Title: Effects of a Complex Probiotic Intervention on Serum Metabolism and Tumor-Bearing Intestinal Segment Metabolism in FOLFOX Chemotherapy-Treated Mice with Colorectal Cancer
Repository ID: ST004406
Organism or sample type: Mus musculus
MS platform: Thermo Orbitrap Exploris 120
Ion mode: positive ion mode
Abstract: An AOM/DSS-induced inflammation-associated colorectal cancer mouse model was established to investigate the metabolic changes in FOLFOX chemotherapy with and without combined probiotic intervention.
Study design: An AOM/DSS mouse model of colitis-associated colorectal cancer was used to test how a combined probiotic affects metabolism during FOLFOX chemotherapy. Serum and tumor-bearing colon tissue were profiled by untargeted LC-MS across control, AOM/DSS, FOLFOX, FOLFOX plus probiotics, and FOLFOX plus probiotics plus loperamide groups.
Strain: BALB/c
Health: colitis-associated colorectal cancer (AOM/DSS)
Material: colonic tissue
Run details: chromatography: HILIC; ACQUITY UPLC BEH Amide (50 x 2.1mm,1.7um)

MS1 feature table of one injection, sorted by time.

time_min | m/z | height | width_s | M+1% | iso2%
4.20 | 645.332 | 3.5e5 | 4 | 29 | -
4.20 | 428.176 | 3.3e5 | 4 | - | -
4.20 | 331.198 | 2.8e5 | 6 | - | -
4.20 | 450.158 | 2.7e5 | 4 | - | -
4.20 | 386.240 | 2.3e5 | 7 | - | -
4.20 | 357.225 | 2.3e5 | 9 | - | -
4.20 | 459.756 | 2.3e5 | 3 | - | -
4.20 | 1010.850 | 2.3e5 | 3 | - | -
4.20 | 476.247 | 2.1e5 | 4 | - | -
4.20 | 417.246 | 2.0e5 | 5 | - | -
4.20 | 124.024 | 2.0e5 | 27 | - | -
4.20 | 333.177 | 2.0e5 | 4 | - | -
4.21 | 349.054 | 7.4e5 | 6 | - | -
4.21 | 346.208 | 4.6e5 | 8 | - | -
4.21 | 532.284 | 3.6e5 | 6 | - | -
4.21 | 371.037 | 3.2e5 | 6 | - | -
4.21 | 1010.516 | 2.9e5 | 3 | - | -
4.22 | 308.102 | 2.0e6 | 4 | - | -
4.22 | 259.093 | 7.8e5 | 2 | - | -
4.22 | 407.229 | 4.3e5 | 5 | 24 | -
4.22 | 258.144 | 2.5e5 | 7 | - | -
4.23 | 284.053 | 1.4e6 | 5 | 8 | -
4.23 | 375.199 | 1.4e6 | 3 | - | -
4.23 | 72.081 | 1.2e6 | 22 | - | -
4.23 | 324.046 | 9.0e5 | 6 | - | -
4.23 | 531.293 | 5.8e5 | 4 | 63 | -
4.23 | 302.064 | 5.5e5 | 5 | - | -
4.23 | 305.182 | 3.0e5 | 8 | - | -
4.23 | 137.046 | 2.9e5 | 49 | - | -
4.23 | 340.020 | 2.7e5 | 6 | - | -
4.23 | 363.163 | 2.1e5 | 4 | - | -
4.25 | 289.162 | 2.8e6 | 4 | - | -
4.25 | 157.080 | 8.7e5 | 23 | - | -
4.25 | 362.203 | 7.5e5 | 5 | - | -
4.25 | 361.183 | 5.6e5 | 4 | - | -
4.25 | 147.113 | 5.5e5 | 24 | - | -
4.25 | 146.165 | 4.7e5 | 14 | - | -
4.25 | 390.210 | 4.6e5 | 8 | - | -
4.25 | 159.168 | 3.9e5 | 21 | - | -
4.25 | 140.093 | 3.8e5 | 10 | - | -
4.25 | 495.774 | 2.1e5 | 4 | - | -
4.26 | 263.087 | 8.4e5 | 4 | - | -
4.26 | 245.077 | 5.0e5 | 3 | - | -
4.26 | 432.222 | 4.1e5 | 4 | - | -
4.26 | 374.156 | 3.6e5 | 3 | - | -
4.26 | 397.256 | 2.7e5 | 6 | - | -
4.26 | 503.258 | 2.4e5 | 4 | - | -
4.26 | 227.150 | 2.3e5 | 4 | - | -
4.26 | 653.112 | 2.0e5 | 3 | - | -
4.27 | 272.172 | 2.6e6 | 5 | 10 | -
4.27 | 299.085 | 8.9e5 | 3 | - | -
4.27 | 376.194 | 5.7e5 | 4 | - | -
4.27 | 315.059 | 3.5e5 | 3 | - | -
4.27 | 484.117 | 3.1e5 | 3 | - | -
4.28 | 290.146 | 2.8e6 | 4 | 10 | 4
4.28 | 314.121 | 8.0e5 | 6 | 11 | -
4.28 | 690.354 | 5.9e5 | 4 | 31 | -
4.28 | 450.019 | 5.1e5 | 5 | - | -
4.28 | 262.140 | 4.8e5 | 8 | - | -
4.28 | 345.680 | 4.7e5 | 4 | - | -
4.28 | 249.072 | 3.0e5 | 4 | - | -
4.28 | 191.139 | 2.6e5 | 23 | - | -
4.29 | 276.155 | 2.3e6 | 4 | 11 | -
4.29 | 428.037 | 2.1e6 | 5 | 12 | -
4.29 | 340.081 | 4.5e5 | 4 | - | -
4.29 | 347.193 | 3.3e5 | 3 | - | -
4.29 | 234.087 | 2.1e5 | 3 | - | -
4.30 | 324.059 | 6.8e5 | 6 | - | -
4.30 | 216.927 | 3.6e5 | 5 | - | -
4.30 | 255.134 | 2.2e5 | 10 | - | -
4.32 | 200.953 | 6.9e5 | 5 | - | -
4.32 | 346.042 | 2.5e5 | 5 | - | -
4.33 | 431.236 | 2.4e6 | 4 | 17 | 7
4.33 | 204.134 | 1.7e6 | 6 | 8 | -
4.33 | 122.081 | 1.1e6 | 32 | - | -
4.33 | 574.809 | 1.1e6 | 4 | 57 | -
4.33 | 313.030 | 5.0e5 | 5 | - | -
4.33 | 266.160 | 4.8e5 | 12 | - | -
4.33 | 273.037 | 2.7e5 | 5 | - | -
4.34 | 225.123 | 5.6e5 | 7 | 13 | -
4.34 | 219.005 | 5.4e5 | 5 | - | -
4.35 | 364.065 | 5.5e5 | 7 | - | -
4.35 | 539.290 | 4.7e5 | 4 | 55 | -
4.35 | 388.219 | 3.8e5 | 4 | - | -
4.36 | 223.082 | 8.2e5 | 8 | 9 | -
4.36 | 313.112 | 2.7e5 | 4 | - | -
4.38 | 262.176 | 9.4e5 | 3 | - | -
4.38 | 261.156 | 8.5e5 | 4 | - | -
4.38 | 612.128 | 2.4e5 | 3 | - | -
4.38 | 348.188 | 2.0e5 | 4 | - | -
4.39 | 433.204 | 3.7e5 | 3 | - | -
4.39 | 120.081 | 2.2e5 | 33 | - | -
4.40 | 449.078 | 5.4e5 | 6 | 16 | -
4.40 | 457.252 | 5.0e5 | 5 | 19 | -
4.40 | 690.597 | 3.1e5 | 3 | - | -
4.40 | 374.191 | 2.2e5 | 5 | - | -
4.40 | 488.258 | 2.1e5 | 4 | - | -
4.41 | 427.095 | 2.5e6 | 6 | 15 | 8
4.41 | 104.107 | 2.4e6 | 15 | - | -
4.41 | 83.060 | 2.4e6 | 16 | - | -
